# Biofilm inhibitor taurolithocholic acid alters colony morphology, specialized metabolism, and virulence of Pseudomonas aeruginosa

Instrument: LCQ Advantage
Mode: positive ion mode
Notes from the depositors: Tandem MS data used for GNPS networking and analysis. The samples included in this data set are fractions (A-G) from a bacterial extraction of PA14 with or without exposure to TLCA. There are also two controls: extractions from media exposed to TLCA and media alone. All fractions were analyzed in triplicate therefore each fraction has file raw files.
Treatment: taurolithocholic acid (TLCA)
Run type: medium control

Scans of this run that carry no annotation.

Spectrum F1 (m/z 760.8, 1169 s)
(266.9,13.4); (281.0,18.4); (282.8,14.8); (298.5,100.0); (299.6,32.3); (300.6,79.0); (358.5,26.6); (359.5,17.3); (360.5,24.4); (428.8,13.3); (430.8,32.3); (502.8,26.6); (503.7,14.3); (504.8,46.9)

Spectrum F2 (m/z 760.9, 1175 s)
(266.9,17.0); (281.1,26.1); (282.9,22.2); (284.5,15.1); (298.5,100.0); (299.6,43.9); (300.6,63.2); (358.4,17.2); (359.9,16.7); (360.7,14.8); (428.8,18.8); (430.8,26.0); (503.7,25.0); (504.8,39.0)

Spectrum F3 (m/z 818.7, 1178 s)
(298.4,45.5); (525.5,19.9); (578.7,50.4); (648.3,18.8); (703.0,85.1); (711.3,7.6); (752.6,31.1); (755.3,91.9); (757.2,25.3); (797.9,59.8); (798.5,18.0); (800.1,100.0); (806.5,19.4); (819.0,71.6)

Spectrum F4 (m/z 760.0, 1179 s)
(266.6,15.8); (280.9,17.9); (282.2,12.8); (283.1,12.4); (298.6,100.0); (299.6,35.6); (300.6,16.3); (313.7,12.2); (358.4,24.6); (359.5,15.2); (428.8,19.9); (429.9,25.5); (502.7,23.2); (503.7,41.8)

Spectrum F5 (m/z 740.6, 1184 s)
(309.0,10.0); (350.9,10.8); (395.1,7.6); (441.2,10.0); (467.3,12.5); (553.3,8.0); (585.3,14.1); (603.0,19.7); (629.2,9.2); (645.2,27.6); (718.1,56.0); (723.2,12.9); (726.3,100.0); (740.6,15.1)

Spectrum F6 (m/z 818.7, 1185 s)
(427.1,16.2); (454.8,15.3); (475.5,20.0); (520.0,11.5); (562.4,16.7); (568.3,12.5); (578.9,38.8); (623.2,33.5); (635.0,29.2); (740.2,47.6); (768.1,40.8); (801.3,100.0); (805.8,23.3); (818.8,28.9)

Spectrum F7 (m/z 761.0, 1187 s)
(281.0,24.0); (282.0,22.9); (282.8,22.2); (298.7,100.0); (299.7,74.5); (300.6,90.0); (359.6,25.8); (360.5,21.6); (428.8,38.7); (429.9,24.0); (430.9,43.2); (502.8,22.0); (503.6,23.5); (504.8,88.3)

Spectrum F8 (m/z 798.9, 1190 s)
(352.6,22.8); (536.5,16.6); (540.6,18.9); (547.1,4.7); (582.9,17.2); (610.0,35.1); (685.0,100.0); (685.6,3.0); (729.2,23.7); (730.4,17.8); (753.0,13.5); (773.8,13.2); (780.5,5.0); (798.6,38.9)

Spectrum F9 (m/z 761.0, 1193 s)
(281.0,38.4); (282.2,14.3); (283.0,18.6); (297.9,15.4); (298.6,100.0); (299.6,44.0); (300.6,57.1); (312.6,16.6); (358.3,17.8); (360.5,26.0); (428.8,23.8); (430.8,30.5); (503.7,31.9); (504.8,56.7)

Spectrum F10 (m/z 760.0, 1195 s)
(281.0,24.0); (282.0,13.5); (298.5,100.0); (299.7,39.6); (300.6,17.4); (312.6,21.2); (313.6,11.4); (358.5,12.0); (359.6,20.1); (428.8,15.9); (429.8,23.1); (503.0,24.4); (503.8,28.1); (504.8,13.8)

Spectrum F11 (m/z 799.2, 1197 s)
(467.8,19.3); (561.8,100.0); (575.0,13.5); (593.6,12.3); (641.2,23.1); (654.9,25.1); (679.8,25.5); (685.4,48.4); (689.0,20.2); (710.0,37.6); (716.0,21.5); (773.5,33.0); (779.6,20.0); (784.4,23.1)

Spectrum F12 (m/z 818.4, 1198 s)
(260.0,21.6); (324.8,17.2); (445.8,26.5); (506.6,24.2); (519.3,48.6); (527.4,51.5); (576.3,29.9); (580.2,33.5); (689.8,100.0); (697.7,36.4); (744.8,51.6); (760.1,26.1); (790.3,45.4); (818.2,24.9)

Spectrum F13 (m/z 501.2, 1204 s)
(215.9,10.1); (275.7,9.1); (312.7,6.6); (329.8,6.6); (343.4,17.7); (354.6,10.7); (374.3,18.2); (388.3,7.3); (399.7,11.2); (466.0,19.4); (483.2,37.0); (484.0,100.0); (485.3,9.5); (501.2,21.0)

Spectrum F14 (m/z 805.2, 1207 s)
(334.8,8.4); (413.1,78.4); (414.1,100.0); (467.1,16.0); (502.3,2.9); (506.6,6.6); (522.2,16.9); (610.8,2.4); (624.0,10.4); (643.2,3.8); (713.0,13.2); (769.1,4.8); (784.3,9.7)

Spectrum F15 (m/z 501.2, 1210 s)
(258.1,28.7); (309.6,15.4); (368.5,71.8); (380.9,37.5); (382.3,11.0); (392.0,15.0); (399.2,11.3); (422.8,29.2); (432.4,11.5); (465.9,48.5); (479.2,30.6); (482.8,28.4); (483.9,100.0); (501.3,17.2)

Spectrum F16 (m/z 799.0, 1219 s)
(348.9,22.8); (355.0,72.0); (446.1,82.2); (504.3,42.4); (523.1,18.1); (599.2,47.5); (654.1,16.5); (662.3,14.7); (681.0,20.2); (685.5,58.0); (686.4,70.6); (752.3,20.9); (753.4,26.4); (775.5,100.0)

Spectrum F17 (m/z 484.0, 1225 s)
(340.4,18.6); (358.7,13.6); (389.7,7.6); (460.7,9.8); (466.2,100.0); (474.6,9.1); (482.1,36.6); (484.3,11.8)

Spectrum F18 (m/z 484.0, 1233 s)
(206.1,3.5); (294.8,5.1); (300.9,5.0); (365.2,8.5); (369.1,6.6); (421.1,30.1); (455.6,16.6); (466.1,100.0); (483.9,14.5)

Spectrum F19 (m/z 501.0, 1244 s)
(213.0,14.8); (234.7,26.6); (274.6,19.1); (340.0,30.9); (397.3,20.0); (419.8,21.5); (420.6,100.0); (424.1,32.6); (438.6,22.6); (458.9,24.9); (466.1,71.9); (482.9,40.2); (483.8,51.1); (498.1,33.6)

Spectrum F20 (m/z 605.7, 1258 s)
(306.5,5.4); (313.8,5.6); (369.6,20.9); (418.4,6.9); (425.3,29.7); (425.9,8.8); (437.5,6.3); (447.0,7.4); (483.0,22.1); (483.9,5.3); (493.2,73.0); (549.3,71.7); (595.0,100.0); (596.0,16.9)

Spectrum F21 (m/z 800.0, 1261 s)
(521.7,37.4); (522.3,18.0); (539.0,100.0); (605.2,18.8)

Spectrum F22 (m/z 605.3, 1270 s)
(278.4,7.8); (313.6,7.8); (352.6,6.2); (362.7,6.5); (369.9,18.8); (409.9,8.1); (425.8,42.5); (436.9,5.9); (483.1,18.2); (493.1,39.4); (514.3,7.1); (549.0,52.5); (595.1,100.0); (596.1,8.0)

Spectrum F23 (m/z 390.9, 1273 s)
(112.3,2.4); (149.0,100.0); (163.0,2.9); (166.7,52.8); (180.8,2.3); (259.8,2.7); (260.4,16.3); (278.7,68.3)

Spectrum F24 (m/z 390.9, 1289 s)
(112.7,3.5); (149.0,100.0); (163.0,2.8); (166.7,59.1); (180.7,3.3); (260.5,11.6); (278.7,73.9)

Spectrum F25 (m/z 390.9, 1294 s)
(112.6,4.4); (149.0,100.0); (163.0,4.0); (166.7,52.6); (180.6,5.2); (260.4,12.1); (278.7,60.6)

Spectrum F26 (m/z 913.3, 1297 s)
(504.4,7.3); (522.1,100.0); (523.2,19.1); (535.4,9.1); (537.6,7.8); (538.9,8.7); (539.7,22.4); (553.6,44.8); (554.6,12.9); (717.4,22.3); (782.2,15.0); (783.2,10.4); (800.2,64.5); (801.2,19.5)

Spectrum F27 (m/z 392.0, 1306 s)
(149.0,100.0); (149.8,4.2); (163.0,4.0); (166.7,54.2); (180.6,3.7); (259.1,2.3); (259.7,2.7); (260.5,20.1); (278.0,3.2); (278.7,76.1)

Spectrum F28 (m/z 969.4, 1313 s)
(343.2,24.8); (466.1,93.3); (467.1,52.8); (468.1,47.9); (502.2,100.0); (504.2,72.6); (779.2,31.7); (793.1,40.1); (805.3,43.8); (821.2,54.6); (833.2,30.8); (835.4,25.3); (845.3,24.4); (887.3,40.0)

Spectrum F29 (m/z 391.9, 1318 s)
(112.6,3.8); (149.0,100.0); (162.9,4.4); (166.7,45.8); (180.7,5.9); (260.5,19.3); (278.7,74.2); (279.8,2.4)

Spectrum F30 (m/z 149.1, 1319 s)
(86.8,5.6); (89.0,5.7); (101.6,3.5); (114.5,6.9); (116.6,100.0); (121.0,5.5); (134.3,63.1); (149.0,29.2)

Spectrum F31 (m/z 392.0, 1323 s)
(112.7,3.2); (149.0,100.0); (163.0,3.4); (166.8,54.7); (180.7,2.0); (259.9,6.1); (260.6,13.2); (278.7,72.7)

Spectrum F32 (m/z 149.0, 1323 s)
(92.9,14.9); (115.1,8.5); (116.0,10.1); (116.7,100.0); (119.5,4.0); (121.3,30.2); (129.7,12.3); (130.8,7.5); (134.6,83.7); (149.1,7.3)

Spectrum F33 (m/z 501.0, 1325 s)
(288.1,45.5); (319.9,11.3); (336.8,13.7); (369.8,17.9); (378.7,34.5); (381.4,57.7); (417.5,56.6); (466.1,100.0); (474.3,11.6); (483.1,29.0); (483.9,7.1); (486.0,5.5); (498.0,11.5)

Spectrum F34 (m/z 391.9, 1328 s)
(112.5,3.7); (121.0,2.6); (149.0,100.0); (163.0,3.0); (166.7,53.5); (180.8,3.8); (259.4,4.6); (260.5,13.2); (278.7,74.6); (279.7,3.0)

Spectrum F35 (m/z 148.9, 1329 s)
(116.4,100.0); (120.9,15.5); (129.9,27.6); (134.5,77.6); (149.3,35.4)

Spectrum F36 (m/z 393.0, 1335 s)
(113.3,3.6); (149.0,100.0); (150.0,61.2); (151.1,5.3); (164.2,2.0); (166.8,50.5); (167.8,37.0); (168.9,4.2); (260.4,13.6); (261.5,14.3); (278.7,42.0); (279.8,85.2); (280.8,6.7)

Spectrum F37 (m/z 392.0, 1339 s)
(112.5,3.3); (149.0,100.0); (150.0,2.6); (163.0,4.5); (166.1,2.1); (166.7,60.4); (180.6,3.5); (259.4,4.4); (260.5,21.0); (278.7,78.1); (279.9,2.4)

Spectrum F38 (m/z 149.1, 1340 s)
(87.0,6.1); (101.2,7.6); (108.9,10.8); (116.7,100.0); (129.6,7.5); (130.9,2.4); (134.7,13.1); (148.9,74.1)

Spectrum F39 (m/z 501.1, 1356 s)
(212.7,13.5); (276.6,23.6); (289.7,9.3); (326.8,4.8); (382.3,4.4); (388.0,20.7); (388.8,7.3); (466.0,31.4); (483.9,100.0)

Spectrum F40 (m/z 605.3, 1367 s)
(306.5,9.8); (313.8,6.0); (362.0,6.9); (369.5,18.6); (370.7,4.0); (385.3,8.5); (425.5,24.9); (437.1,15.9); (464.1,4.7); (482.8,33.2); (493.1,68.5); (549.2,51.6); (595.0,100.0); (595.9,11.3)

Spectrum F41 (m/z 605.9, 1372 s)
(278.8,16.0); (313.8,8.4); (369.5,19.3); (380.8,9.1); (425.8,47.9); (437.2,13.4); (482.8,26.8); (484.0,10.7); (493.1,39.8); (493.7,10.1); (549.3,90.3); (594.3,10.2); (595.1,100.0); (596.1,23.4)

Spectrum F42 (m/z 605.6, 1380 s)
(254.6,5.3); (257.5,5.9); (306.4,5.5); (314.0,13.5); (369.5,21.3); (410.1,9.0); (418.1,10.7); (425.7,47.0); (482.6,17.7); (493.2,66.0); (514.1,13.7); (549.3,65.6); (595.0,100.0); (596.0,7.3)

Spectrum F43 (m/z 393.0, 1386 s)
(112.5,3.4); (149.0,100.0); (150.0,55.1); (150.9,9.4); (163.3,4.3); (166.8,71.8); (167.7,20.9); (168.5,3.2); (180.8,4.2); (260.4,19.2); (261.5,27.7); (278.8,40.6); (279.7,82.4); (280.8,7.8)

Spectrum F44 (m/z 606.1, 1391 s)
(313.9,12.5); (352.4,5.5); (353.8,5.8); (369.7,8.7); (418.5,6.1); (425.6,36.6); (440.9,6.7); (447.0,5.1); (482.8,22.7); (493.1,53.3); (493.9,13.7); (549.3,60.8); (595.0,100.0); (596.0,27.2)

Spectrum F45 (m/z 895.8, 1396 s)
(334.5,3.9); (488.2,13.6); (523.9,13.6); (536.8,5.1); (537.7,11.8); (551.8,9.7); (553.4,4.4); (583.3,8.1); (654.1,64.7); (766.2,67.6); (783.2,4.8); (784.2,100.0); (877.1,4.5); (894.1,4.4)

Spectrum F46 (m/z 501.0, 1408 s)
(251.0,14.1); (256.2,42.5); (274.6,13.5); (276.5,27.9); (311.2,20.1); (328.9,34.2); (351.1,17.6); (382.7,13.6); (388.8,100.0); (417.0,22.2); (453.7,22.8); (458.1,23.6); (482.1,61.9); (484.0,38.4)

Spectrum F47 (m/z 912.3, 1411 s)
(504.3,15.1); (520.8,4.6); (522.1,100.0); (535.7,25.7); (537.9,6.0); (539.5,29.7); (552.3,2.1); (553.0,12.8); (553.6,47.8); (670.1,3.4); (717.0,4.0); (782.3,23.4); (800.2,46.8)

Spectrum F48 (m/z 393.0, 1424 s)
(112.5,3.5); (113.5,5.2); (149.0,100.0); (150.0,58.3); (166.8,67.0); (167.8,27.5); (168.7,4.6); (180.7,10.5); (259.9,4.6); (260.5,10.5); (261.5,24.0); (278.8,43.5); (279.8,74.3); (280.8,11.2)

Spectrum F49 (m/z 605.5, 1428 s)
(257.6,7.0); (306.5,8.3); (313.6,20.2); (361.9,7.9); (369.7,10.3); (410.4,14.5); (418.3,4.9); (425.6,39.8); (426.3,15.4); (482.8,23.5); (493.2,67.8); (549.2,86.8); (595.0,100.0); (596.1,11.8)

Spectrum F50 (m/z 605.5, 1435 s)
(306.4,8.1); (313.8,4.5); (369.6,43.5); (410.2,6.5); (425.7,32.8); (463.8,12.7); (478.3,11.7); (482.9,7.6); (493.1,65.1); (548.6,5.8); (549.3,63.0); (595.0,100.0); (596.1,4.9); (605.3,5.5)

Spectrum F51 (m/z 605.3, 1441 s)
(250.5,6.2); (306.1,5.5); (369.6,11.7); (381.0,8.3); (410.0,8.7); (418.0,7.0); (425.5,34.4); (478.2,9.2); (483.0,7.8); (492.4,6.0); (493.1,57.7); (549.1,39.6); (595.0,100.0); (596.2,7.0)

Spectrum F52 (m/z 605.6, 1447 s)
(306.6,11.0); (313.7,11.3); (334.4,6.8); (362.5,9.4); (369.7,15.5); (425.5,33.1); (426.2,7.0); (437.5,7.5); (441.2,7.3); (483.0,23.4); (493.1,66.7); (549.1,65.4); (595.0,100.0); (596.0,20.9)

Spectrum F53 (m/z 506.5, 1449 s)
(180.8,10.0); (310.3,20.8); (344.6,11.4); (350.8,15.6); (367.7,13.2); (369.0,10.9); (374.1,12.8); (378.2,9.5); (401.9,10.6); (427.0,15.2); (459.0,10.1); (488.1,100.0); (489.1,18.2); (506.8,24.0)

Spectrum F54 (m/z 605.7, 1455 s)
(313.8,8.1); (362.0,9.5); (369.5,16.7); (410.2,10.6); (425.6,24.0); (426.4,6.2); (437.0,5.8); (446.9,4.4); (482.9,10.1); (493.2,67.0); (511.6,4.5); (549.3,44.0); (595.1,100.0); (596.1,16.5)

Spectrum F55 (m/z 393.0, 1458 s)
(113.6,4.1); (149.0,100.0); (150.0,62.9); (151.0,6.9); (166.7,64.4); (167.7,31.1); (180.6,5.1); (223.5,4.4); (260.3,12.5); (260.9,6.0); (261.6,12.9); (278.8,34.3); (279.7,66.4); (280.7,8.1)

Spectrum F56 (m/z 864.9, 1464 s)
(334.4,20.4); (348.8,10.9); (352.3,20.7); (363.0,10.2); (370.5,10.3); (380.4,35.7); (475.0,95.4); (481.6,8.4); (489.6,14.0); (490.7,40.9); (492.2,52.1); (505.1,15.3); (506.3,100.0); (707.5,11.2)

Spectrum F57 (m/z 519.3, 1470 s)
(249.7,34.5); (257.6,20.1); (282.3,16.9); (288.0,26.0); (298.4,100.0); (349.8,22.8); (354.1,55.0); (358.7,18.6); (425.8,86.9); (427.0,17.3); (478.5,21.1); (502.5,59.8); (513.0,23.2); (516.6,19.1)

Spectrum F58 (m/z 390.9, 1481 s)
(112.6,3.9); (149.0,100.0); (163.0,4.2); (165.9,2.2); (166.8,48.2); (180.7,2.8); (260.5,15.9); (278.7,62.4)

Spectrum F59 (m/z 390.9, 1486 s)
(112.6,4.9); (149.0,100.0); (149.7,2.3); (163.0,4.8); (166.7,67.5); (180.8,5.2); (258.8,2.4); (260.3,12.1); (278.7,74.0)

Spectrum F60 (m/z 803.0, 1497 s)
(412.9,80.7); (429.5,44.6); (474.7,8.0); (503.1,64.7); (519.4,16.7); (614.0,100.0); (656.2,5.5); (675.8,78.1); (689.7,34.8); (691.0,34.5); (692.1,8.2); (729.8,95.0); (751.4,27.1); (803.4,24.0)

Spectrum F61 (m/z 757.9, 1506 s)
(312.4,16.3); (384.1,25.6); (502.9,16.6); (548.4,42.2); (569.1,28.2); (577.3,27.1); (595.5,19.0); (612.9,19.2); (645.2,100.0); (646.4,26.1); (675.7,30.8); (676.4,34.1); (702.4,62.2); (719.2,23.7)

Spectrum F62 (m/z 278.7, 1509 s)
(136.7,9.7); (148.9,74.9); (166.7,100.0); (180.2,5.0); (204.7,32.7); (222.8,11.7); (230.0,13.5); (238.0,7.7); (242.9,13.0); (263.8,20.9)

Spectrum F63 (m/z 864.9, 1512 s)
(317.0,5.6); (334.6,18.0); (348.4,4.5); (352.2,20.2); (366.0,9.7); (380.4,5.4); (475.0,85.2); (476.7,5.2); (490.9,14.9); (491.6,9.3); (492.2,43.7); (505.2,15.3); (506.3,100.0); (668.9,5.4)

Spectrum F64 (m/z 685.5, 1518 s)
(334.2,39.0); (341.9,35.2); (348.5,22.4); (352.4,38.6); (358.1,49.5); (358.7,52.9); (359.7,63.0); (372.7,20.2); (428.8,24.2); (487.4,18.0); (573.0,100.0); (604.1,28.3); (670.4,38.3); (685.1,72.4)

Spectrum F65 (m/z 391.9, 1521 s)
(112.6,2.8); (149.0,100.0); (163.0,5.1); (166.8,51.9); (180.8,5.3); (259.8,5.0); (260.6,14.3); (278.7,63.9); (279.6,3.1)

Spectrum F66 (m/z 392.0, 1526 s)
(112.7,3.4); (149.0,100.0); (150.1,2.1); (163.0,4.3); (166.7,56.5); (180.6,4.7); (259.9,5.6); (260.6,13.8); (278.7,70.9)

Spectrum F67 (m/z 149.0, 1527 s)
(101.8,12.4); (115.1,10.1); (116.0,6.7); (116.7,100.0); (129.8,10.3); (132.7,4.6); (134.6,51.8); (148.9,12.9)

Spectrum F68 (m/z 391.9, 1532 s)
(112.6,5.5); (149.0,100.0); (150.0,5.1); (163.0,3.8); (166.7,59.8); (167.7,2.5); (180.6,6.6); (259.6,2.1); (260.5,15.5); (277.8,4.9); (278.7,78.2); (279.7,2.2)

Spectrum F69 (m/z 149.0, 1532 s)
(73.0,4.8); (84.9,4.8); (93.2,11.9); (114.8,2.8); (116.4,100.0); (129.7,35.3); (132.9,10.4); (134.0,6.2); (134.6,50.1); (148.8,22.1)

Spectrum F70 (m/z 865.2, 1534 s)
(334.6,32.7); (348.8,8.2); (352.4,18.1); (366.1,11.9); (380.3,11.8); (394.6,10.3); (475.0,95.7); (490.3,11.3); (491.0,10.2); (492.1,89.6); (503.2,7.7); (504.2,8.5); (506.0,100.0); (506.6,42.0)

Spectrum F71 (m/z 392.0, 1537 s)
(112.6,2.8); (149.0,100.0); (149.9,3.6); (163.0,3.8); (166.7,50.2); (259.8,4.2); (260.6,11.2); (278.7,70.0)

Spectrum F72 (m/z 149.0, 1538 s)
(72.8,2.0); (93.0,4.4); (102.0,9.3); (116.6,100.0); (129.7,3.3); (134.4,6.5); (148.9,27.4)

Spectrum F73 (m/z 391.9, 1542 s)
(112.7,2.5); (149.0,100.0); (163.0,2.1); (166.7,40.6); (180.7,2.7); (259.2,2.3); (259.9,2.4); (260.5,14.8); (278.7,62.7)

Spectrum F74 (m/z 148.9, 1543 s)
(102.7,11.8); (106.7,7.8); (115.6,8.6); (116.7,100.0); (117.8,8.2); (120.6,7.6); (130.8,4.1); (134.6,10.6); (148.9,15.0)

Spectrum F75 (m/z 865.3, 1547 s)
(334.6,26.8); (348.5,14.4); (352.3,22.9); (366.4,20.4); (409.5,3.8); (475.0,62.8); (482.8,5.8); (490.0,7.3); (491.4,18.2); (492.5,32.8); (505.1,8.9); (506.4,100.0); (753.4,4.7); (865.6,4.1)

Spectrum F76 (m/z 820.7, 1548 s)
(415.8,36.4); (468.5,100.0); (482.0,11.1); (562.9,11.6); (656.7,10.8); (661.6,6.9); (685.1,14.1); (691.9,24.9); (704.5,33.3); (709.6,5.3); (811.1,19.7); (820.7,23.7)

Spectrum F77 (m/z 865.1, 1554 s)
(290.6,10.8); (348.6,10.2); (352.5,17.3); (363.0,16.4); (365.7,28.1); (473.9,13.1); (475.1,51.0); (490.3,17.1); (492.2,58.7); (505.8,100.0); (506.7,66.1); (670.0,13.3); (680.0,17.4); (707.2,19.6)

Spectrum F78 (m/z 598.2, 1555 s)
(249.9,50.7); (298.6,46.7); (305.6,77.0); (354.1,45.5); (354.8,44.7); (361.6,100.0); (410.4,30.9); (417.6,60.0); (466.7,55.5); (485.2,31.6); (498.1,58.4); (541.3,50.4); (578.8,51.4); (579.8,44.7)

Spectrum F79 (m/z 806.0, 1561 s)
(302.8,6.7); (329.9,4.4); (367.2,17.1); (413.1,74.7); (414.1,100.0); (415.1,64.4); (435.8,10.0); (446.1,9.5); (506.8,16.2); (552.3,5.0); (609.8,16.4); (728.9,3.2); (772.6,9.1); (804.4,8.1)

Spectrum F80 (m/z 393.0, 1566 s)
(113.7,4.2); (149.0,100.0); (150.0,65.8); (151.1,6.2); (165.8,3.0); (166.7,53.0); (167.8,23.2); (168.7,3.4); (259.6,3.0); (260.6,16.0); (261.5,13.7); (278.8,35.6); (279.8,72.1); (280.8,10.3)

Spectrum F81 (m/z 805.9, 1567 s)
(302.7,7.2); (344.0,3.8); (365.2,5.3); (413.0,61.7); (414.1,100.0); (415.1,90.3); (475.0,9.8); (498.4,7.7); (524.0,4.3); (645.0,6.8); (733.0,5.9); (759.2,17.1); (804.2,6.4); (806.3,8.2)

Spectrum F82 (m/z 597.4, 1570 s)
(186.7,29.2); (241.8,30.4); (298.6,100.0); (305.5,70.4); (354.5,33.3); (361.0,30.0); (417.5,57.5); (418.3,30.3); (467.1,30.8); (483.3,30.7); (498.4,37.5); (541.0,50.4); (578.2,32.0); (579.0,55.5)

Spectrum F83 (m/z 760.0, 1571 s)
(266.9,19.1); (281.0,34.1); (282.0,11.9); (296.9,11.1); (298.5,100.0); (299.7,65.3); (300.5,21.4); (312.8,20.2); (358.7,18.7); (415.9,16.1); (428.9,17.1); (429.9,19.5); (502.8,33.8); (503.8,44.6)

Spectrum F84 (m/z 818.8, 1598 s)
(410.4,6.8); (467.4,12.1); (506.7,14.0); (515.0,25.4); (520.0,100.0); (607.5,21.4); (622.2,9.8); (642.7,17.1); (663.1,44.8); (685.7,13.7); (720.3,8.2); (772.5,10.8); (793.4,10.9); (801.2,11.0)

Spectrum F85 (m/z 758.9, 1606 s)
(266.9,25.8); (280.9,34.4); (282.6,17.7); (297.6,9.3); (298.6,100.0); (312.6,22.5); (340.7,9.6); (358.4,25.1); (386.5,20.2); (393.8,16.9); (414.7,24.1); (428.8,29.1); (444.5,10.8); (502.8,80.1)

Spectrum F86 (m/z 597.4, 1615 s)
(299.2,29.6); (305.5,61.5); (361.6,35.8); (362.2,28.1); (417.5,32.6); (467.0,44.8); (482.1,26.0); (484.2,42.3); (485.6,27.1); (498.6,100.0); (538.8,35.5); (541.7,31.7); (578.9,74.8); (579.9,28.4)

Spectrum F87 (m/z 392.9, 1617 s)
(149.0,100.0); (150.0,66.0); (150.9,5.1); (163.0,4.6); (166.7,91.3); (167.7,27.2); (168.9,7.3); (180.6,7.1); (181.7,3.9); (260.3,9.8); (261.6,23.3); (278.8,32.8); (279.8,82.6); (280.7,4.8)

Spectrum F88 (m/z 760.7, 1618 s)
(266.8,30.0); (280.9,28.9); (283.0,30.5); (297.9,40.6); (298.5,98.0); (299.9,71.1); (300.7,37.9); (358.4,35.3); (359.5,32.1); (360.6,30.0); (430.8,30.4); (502.7,28.1); (503.9,54.5); (504.8,100.0)

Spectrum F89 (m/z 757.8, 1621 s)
(281.0,100.0); (297.8,15.6); (298.5,39.9); (410.8,5.6); (413.4,8.1); (551.2,26.1); (602.3,11.9); (645.3,22.4); (662.4,16.8); (694.1,2.6); (713.0,4.1); (734.4,10.3); (740.2,37.3); (757.4,22.8)

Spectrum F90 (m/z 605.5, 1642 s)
(313.6,7.5); (362.3,11.7); (369.8,29.1); (410.0,7.8); (418.4,13.2); (425.5,31.2); (436.8,7.0); (464.7,5.4); (482.7,12.2); (493.2,40.4); (549.0,34.5); (549.7,15.9); (595.0,100.0); (595.9,10.4)

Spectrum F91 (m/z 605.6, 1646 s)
(306.4,6.1); (313.8,11.6); (369.7,24.4); (409.8,7.0); (418.4,9.4); (425.7,46.2); (437.3,9.7); (438.6,6.0); (482.3,7.0); (483.1,13.7); (493.2,86.1); (549.2,68.7); (595.0,100.0); (596.0,20.0)
